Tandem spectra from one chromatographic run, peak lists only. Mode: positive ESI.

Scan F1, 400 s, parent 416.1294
345.0183 530
328.9825 416
310.9724 478
285.0095 889
270.9939 745
269.9785 430
268.9807 999
254.9674 464
252.9808 618
149.0431 513

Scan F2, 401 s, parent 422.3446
422.3440 999
419.1765 215
383.1522 381
335.1664 175
310.0493 172
295.0263 177
287.9980 215
216.1204 195
203.0585 166
133.0512 172

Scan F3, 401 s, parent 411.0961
411.1015 709
371.1655 991
327.0256 758
285.0085 999
283.0262 628
268.9752 749
266.9889 604
254.9691 749
224.2348 725
209.0179 644

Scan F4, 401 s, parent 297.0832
283.0282 567
281.0449 468
268.9835 419
267.9936 254
266.9989 999
265.0209 933
248.9884 557
225.0384 481
210.0073 333
209.0104 247

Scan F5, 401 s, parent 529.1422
529.1388 999
452.9214 546
388.9719 684
326.9588 805
324.0801 592
315.1752 564
231.1104 583
229.0052 546
172.1552 684
127.0942 583

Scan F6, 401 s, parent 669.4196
669.4192 999
667.4290 46
667.0865 65
666.4145 54
559.0161 44
422.3478 67
371.1654 70
357.1457 166
331.1752 51
307.2090 46

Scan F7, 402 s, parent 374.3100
372.3686 307
357.3029 455
356.2975 999
286.0096 278
269.0011 270
218.1274 270
172.1511 348
147.1040 422
146.0988 607
73.0162 244

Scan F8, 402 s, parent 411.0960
411.0907 500
405.1729 569
371.1561 593
270.9994 529
268.9769 999
241.2625 761
227.0353 877
172.1503 569
149.0432 668
130.9778 482

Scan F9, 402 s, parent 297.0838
284.0313 636
283.0271 533
267.9977 478
266.9998 999
265.0169 904
249.9905 604
248.9919 652
225.0428 415
207.0285 387
190.9987 450

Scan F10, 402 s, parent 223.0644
214.9848 204
209.0113 999
207.0310 322
196.9714 303
191.9976 219
191.0003 953
180.9796 190
178.9643 398
151.0264 236
123.0104 202

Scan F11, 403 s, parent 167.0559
153.1007 131
151.0214 999
135.0147 294
133.0134 287
97.1246 444

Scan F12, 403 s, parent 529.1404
529.1383 999
495.2401 363
487.0612 363
350.0530 351
305.2952 369
285.0434 357
230.1741 351
223.0413 440
209.0091 482
172.1505 345

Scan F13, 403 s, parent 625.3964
625.3916 999
623.4233 59
623.0540 130
622.3860 58
577.0042 105
520.9988 57
382.3519 53
225.0444 59
214.1182 62
155.0654 78

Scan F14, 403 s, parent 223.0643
210.0098 234
209.0113 999
207.0296 277
196.9750 150
191.0011 621
180.9797 197
179.0017 114
169.0340 214
151.0277 140
133.0126 339

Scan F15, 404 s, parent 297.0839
284.0284 304
283.0356 720
266.9974 999
265.0170 649
248.9862 281
229.0018 276
225.0438 402
211.0038 284
209.0080 416
207.0671 293

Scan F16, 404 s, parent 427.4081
427.4089 999
379.9131 69
344.9767 147
326.9554 82
324.3235 117
311.2946 184
255.2800 124
225.0434 75
149.0966 75
103.0582 148

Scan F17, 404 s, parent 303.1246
285.0081 595
270.9743 643
268.9745 999
252.9906 417
250.9815 438
249.0131 410
214.9898 705
207.0003 410
191.9929 465
179.0782 390

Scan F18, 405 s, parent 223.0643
209.0110 999
207.0333 371
196.9733 250
191.0003 915
189.0224 265
178.9605 186
169.0353 410
153.0073 200
151.0399 200
151.0234 176

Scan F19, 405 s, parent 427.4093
427.4052 999
340.3038 117
324.3249 223
311.2954 229
256.2850 94
255.2750 242
149.0984 167
131.0877 94
121.0731 95
103.0575 135

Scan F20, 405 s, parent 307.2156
281.2356 534
277.1559 582
247.1496 592
210.9859 815
206.9188 582
194.9051 543
189.0447 659
149.8801 543
149.0293 999
122.0345 592

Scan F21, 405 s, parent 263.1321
237.1098 517
227.8301 535
227.0214 762
223.0641 683
207.0688 999
194.9932 473
173.9690 473
134.9662 500
131.0746 517
101.0154 508

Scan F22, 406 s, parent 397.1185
382.3491 999
340.3026 47
253.0181 59
190.1640 70
172.1512 610
149.0984 54
148.1147 69
131.0899 45
128.0899 42
103.0581 84

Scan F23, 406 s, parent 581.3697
581.3631 999
478.9698 259
460.9478 314
415.0424 280
359.0350 245
303.1139 245
223.0622 265
173.1317 388
149.0447 318
147.0650 241

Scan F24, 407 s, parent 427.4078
427.4066 999
344.9777 169
324.3272 91
312.2969 164
311.2922 564
256.2825 91
255.2769 296
151.0240 92
149.0997 120
103.0573 247

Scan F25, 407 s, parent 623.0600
623.0540 999
621.4828 233
621.4131 244
620.1021 338
519.9771 251
387.2069 279
371.1528 237
365.1390 230
184.1157 230
172.1513 522

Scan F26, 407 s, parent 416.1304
345.0022 295
342.9959 396
311.2951 290
287.0009 311
285.0068 348
270.9910 778
268.9761 999
266.9983 417
252.9819 578
149.0449 292

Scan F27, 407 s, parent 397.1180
383.3534 46
382.3493 999
172.1512 532
148.1151 63
146.1008 43
103.0575 58

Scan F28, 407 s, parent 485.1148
437.1906 486
420.1735 174
419.1755 999
401.1640 187
383.1538 169
365.1491 260
355.0674 169
291.0208 243
273.0254 160
173.0890 165

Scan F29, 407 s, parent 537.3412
537.3445 999
535.3989 291
412.2380 291
378.9178 309
344.9745 321
225.0436 570
223.0573 334
176.0498 287
167.0550 424
100.8696 287

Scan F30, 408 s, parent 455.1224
382.3410 850
352.7183 689
313.1943 758
283.1399 758
270.9899 999
255.0646 712
252.9756 781
194.0981 712
174.8645 678
173.1517 746

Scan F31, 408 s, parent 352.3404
303.0239 213
291.1286 220
278.0604 196
245.1842 203
225.0434 999
224.0314 213
207.0325 420
184.9233 200
162.9708 196
74.9677 193

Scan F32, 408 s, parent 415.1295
342.9965 387
285.0108 630
272.9915 286
270.9927 495
269.9761 371
268.9767 999
266.9979 557
252.9829 328
250.9661 387
149.0444 511

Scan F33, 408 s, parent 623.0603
623.0552 999
621.3258 245
620.4753 357
619.4565 217
520.9584 264
482.9539 267
400.9791 239
383.3471 233
250.0767 205
172.1546 289

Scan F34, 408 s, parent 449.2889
449.2856 999
419.1719 441
356.3020 490
345.0132 214
285.0057 337
270.9945 335
268.9802 248
267.0000 337
236.9898 241
172.1547 248

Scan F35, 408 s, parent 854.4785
457.1201 130
456.1201 453
455.1899 84
455.1204 999
423.3423 177
423.2426 82
422.3404 549
422.2312 89
421.2332 497
146.9817 95

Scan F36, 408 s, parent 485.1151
437.1860 869
420.1801 332
419.1761 999
402.1636 364
401.1634 339
383.1559 768
365.1498 423
359.0289 332
341.0138 286
291.0206 322

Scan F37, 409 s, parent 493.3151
493.3159 999
452.2445 455
423.1673 648
410.2310 572
401.1595 558
341.9348 462
283.0362 655
231.0106 503
225.0365 496
185.0194 448

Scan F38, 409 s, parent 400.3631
400.3598 138
384.3534 64
383.3510 324
382.3502 999
190.1626 78
173.1538 83
172.1514 878
146.0985 87
131.0883 65
103.0582 110

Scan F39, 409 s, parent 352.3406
225.0468 999
223.0536 771
218.0070 320
207.0307 748
199.1250 325
182.9036 337
163.1416 331
97.1031 303
95.0838 303
94.9094 308

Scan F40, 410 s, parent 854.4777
457.1165 96
456.1205 117
455.1184 278
423.3442 51
422.3427 140
422.2346 220
421.2322 999
321.1430 228
221.0544 60
146.9814 92

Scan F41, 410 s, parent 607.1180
607.1125 958
605.4197 316
605.1586 376
534.9850 221
520.9473 294
398.0791 212
173.1511 313
172.1502 999
164.0922 205
109.1009 209

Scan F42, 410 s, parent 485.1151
437.1876 765
419.1754 999
402.1664 278
401.1598 432
383.1566 990
365.1484 435
345.0112 321
225.0429 259
219.1730 259
180.9563 324

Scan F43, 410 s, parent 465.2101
419.1792 821
397.1158 572
383.1616 659
383.0995 593
299.0614 999
283.0312 609
281.0461 783
225.0408 937
223.0609 725
207.0312 750

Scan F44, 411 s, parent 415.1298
343.0008 527
324.9846 465
285.0066 999
270.9898 956
269.9803 584
268.9795 905
267.9997 412
266.9965 845
252.9816 532
250.9695 564

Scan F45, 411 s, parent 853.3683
457.1204 90
456.1192 167
455.1183 494
423.3433 71
422.3435 235
422.2362 190
421.2315 999
321.1434 245
221.0556 56
146.9825 124

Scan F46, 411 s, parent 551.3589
551.3524 999
463.0446 190
446.9359 206
418.9877 230
402.9667 186
400.2706 186
386.9735 248
382.3501 206
186.0851 241
172.1528 186

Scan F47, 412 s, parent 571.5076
571.5041 999
400.3783 65
399.3756 138
340.3018 79
172.1499 79
149.0988 149
131.0878 136
121.0685 120
104.0648 57
103.0588 88

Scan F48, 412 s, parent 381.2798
285.0468 644
271.0250 550
270.9870 767
270.0223 803
254.0113 536
253.0130 456
225.0434 470
172.1486 999
168.1052 456
128.0936 427

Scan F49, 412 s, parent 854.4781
458.1208 95
457.1162 303
456.1222 556
455.1182 999
423.3417 191
422.3415 501
422.2240 58
421.2318 241
321.1525 63
146.9844 64

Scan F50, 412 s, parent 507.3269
507.3263 999
460.1621 223
459.1672 208
441.1599 214
436.1487 241
435.1392 200
419.1747 192
402.9736 243
400.9861 225
225.0403 295

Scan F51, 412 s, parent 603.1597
603.1529 999
601.3581 351
530.7923 228
510.7131 215
418.9964 273
245.1293 245
220.1702 215
180.1122 218
172.1501 655
154.0569 245

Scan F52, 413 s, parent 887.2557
561.0764 49
529.1340 45
488.0844 40
487.0545 71
457.1176 244
456.1224 503
455.1183 999
371.1581 50
172.1500 54

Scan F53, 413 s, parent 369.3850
350.0151 103
342.9834 106
325.3255 170
324.3241 999
298.3622 94
285.0058 153
266.9958 120
225.0472 103
172.1432 92
141.0958 101

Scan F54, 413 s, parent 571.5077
571.5043 999
399.3777 109
341.3066 52
340.3050 164
173.1648 46
172.1521 79
149.0985 166
131.0888 111
104.0569 55
103.0574 164

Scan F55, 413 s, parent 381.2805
271.0012 318
269.0139 242
257.0107 247
202.1612 251
193.0164 284
173.1465 280
172.1480 999
170.1336 351
146.0976 355
130.1088 313

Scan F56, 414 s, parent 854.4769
852.5566 50
458.1141 79
457.1167 352
456.1189 373
455.1184 999
424.3450 89
423.3433 267
422.3415 578
421.2268 84
401.1741 61

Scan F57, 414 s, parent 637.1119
637.1047 999
635.4314 912
633.4456 173
553.2917 218
534.9524 263
473.2625 147
383.2006 162
359.0387 179
288.1404 139
184.1318 162

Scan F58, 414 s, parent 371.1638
371.1606 290
356.2973 137
325.3253 167
324.3282 999
266.9988 149
248.0006 156
225.0438 195
207.0294 160
175.0197 137
121.1050 144

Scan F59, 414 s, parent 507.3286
507.3266 999
441.1736 214
440.1524 260
418.9973 492
417.1333 222
402.9583 291
401.9947 251
397.1146 299
225.0377 224
147.0671 274

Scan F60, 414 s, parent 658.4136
658.4124 999
656.4350 199
656.0900 183
565.3467 215
537.9644 222
534.9645 226
465.3291 292
464.3296 912
212.1192 314
195.0937 284

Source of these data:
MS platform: maXis
Run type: blank
Dataset: ICBG Stuffs Upload
Accession: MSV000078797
